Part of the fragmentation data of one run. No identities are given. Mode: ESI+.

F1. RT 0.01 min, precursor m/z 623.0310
331.943 15
393.963 28
413.970 16
415.965 15
455.982 21
475.989 25
477.985 40
540.004 100
558.015 35
623.031 85

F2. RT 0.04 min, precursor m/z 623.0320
331.943 13
393.963 24
413.969 15
415.966 15
455.982 20
475.989 24
477.985 40
540.004 100
558.015 35
623.031 80

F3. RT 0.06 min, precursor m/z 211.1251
70.029 51
86.062 20
98.029 36
114.061 29
138.101 50
153.042 16
154.049 100
155.130 16
183.127 32
211.124 84

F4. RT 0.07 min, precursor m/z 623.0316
331.942 13
393.963 24
413.970 16
415.966 14
455.982 22
475.989 25
477.984 38
540.004 100
558.015 32
623.031 80

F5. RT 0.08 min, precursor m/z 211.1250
70.029 51
98.029 39
104.982 17
114.061 43
122.995 23
138.101 100
153.042 17
154.049 100
183.127 30
211.126 93

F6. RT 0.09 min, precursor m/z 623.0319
331.943 14
393.963 24
413.970 17
415.965 14
455.982 22
475.989 25
477.986 39
540.004 100
558.016 33
623.031 80

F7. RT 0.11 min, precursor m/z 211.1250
70.029 51
86.064 28
98.029 43
114.062 37
122.996 19
138.101 70
153.040 21
154.049 100
183.127 30
211.125 82

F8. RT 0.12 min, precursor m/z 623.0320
331.943 13
393.963 26
413.969 16
415.965 13
455.982 20
475.990 23
477.985 41
540.003 100
558.015 32
623.031 80

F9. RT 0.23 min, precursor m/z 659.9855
133.994 19
164.007 26
164.906 16
191.056 100
200.021 53
219.065 19
230.922 20
244.855 24
280.079 19
302.816 32

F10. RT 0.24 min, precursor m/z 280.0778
86.063 14
104.077 45
119.974 7
129.076 6
140.042 20
162.025 5
164.007 6
164.906 34
191.055 13
221.000 100

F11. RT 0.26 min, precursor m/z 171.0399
106.035 8
124.047 8
134.033 100
135.037 11
152.046 16
171.040 5

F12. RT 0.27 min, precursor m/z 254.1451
70.030 4
98.029 11
125.043 24
140.042 11
166.110 5
167.095 43
194.108 12
195.092 100
196.095 7
254.145 7

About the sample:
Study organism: Skin microbe isolates
Acquired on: impact HD
Study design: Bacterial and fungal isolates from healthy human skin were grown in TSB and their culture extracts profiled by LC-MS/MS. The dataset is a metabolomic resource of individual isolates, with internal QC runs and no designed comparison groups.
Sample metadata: extract: SPE HLB, 100% MeOH elution; medium: TSB; setting: human skin isolate; material: culture extract of skin isolate
Title: Human Skin Microbiome Isolates
Keywords: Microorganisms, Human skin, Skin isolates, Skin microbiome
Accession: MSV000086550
